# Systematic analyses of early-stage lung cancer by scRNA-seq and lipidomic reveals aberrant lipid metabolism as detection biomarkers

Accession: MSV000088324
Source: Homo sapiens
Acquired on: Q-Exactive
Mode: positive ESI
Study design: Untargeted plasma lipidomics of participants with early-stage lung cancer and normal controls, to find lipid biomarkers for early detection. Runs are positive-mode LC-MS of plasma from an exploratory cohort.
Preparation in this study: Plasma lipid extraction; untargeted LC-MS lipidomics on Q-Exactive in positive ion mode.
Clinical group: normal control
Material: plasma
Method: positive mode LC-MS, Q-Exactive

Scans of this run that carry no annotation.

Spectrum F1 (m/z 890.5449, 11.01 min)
below 10%:
185.077 890.547
10-50%:
86.097 125.000
above 50% of base peak:
184.074

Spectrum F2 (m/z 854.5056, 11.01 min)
below 10%:
60.082 185.077 780.552
10-50%:
86.097 125.000
above 50% of base peak:
184.074

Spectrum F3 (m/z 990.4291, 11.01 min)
below 10%:
185.077
10-50%:
86.097 125.000
above 50% of base peak:
184.074

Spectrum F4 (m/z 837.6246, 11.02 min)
below 10%:
95.086 471.246
10-50%:
86.097 125.000
above 50% of base peak:
184.074

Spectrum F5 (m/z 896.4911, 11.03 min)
below 10%:
185.077
10-50%:
86.097 125.000 896.492
above 50% of base peak:
184.074

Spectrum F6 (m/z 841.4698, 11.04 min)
below 10%:
91.932 185.077 198.089 731.541 732.543 841.465
10-50%:
86.097 125.000
above 50% of base peak:
184.074

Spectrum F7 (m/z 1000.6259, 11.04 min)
below 10%:
185.077 942.578 943.584
10-50%:
86.097 125.000
above 50% of base peak:
184.074

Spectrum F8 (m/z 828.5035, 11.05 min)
below 10%:
60.082 185.077 756.554 828.507
10-50%:
86.097 125.000
above 50% of base peak:
184.074

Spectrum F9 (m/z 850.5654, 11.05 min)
below 10%:
60.082 185.077 850.570
10-50%:
86.097 125.000
above 50% of base peak:
184.074

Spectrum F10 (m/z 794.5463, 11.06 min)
below 10%:
60.082 185.077
10-50%:
86.097 125.000 794.547
above 50% of base peak:
184.074

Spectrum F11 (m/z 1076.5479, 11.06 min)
below 10%:
98.985 185.077
10-50%:
86.097 125.000 1076.551
above 50% of base peak:
184.074

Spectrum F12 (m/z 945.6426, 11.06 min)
below 10%:
185.077
10-50%:
86.097 125.000
above 50% of base peak:
184.074
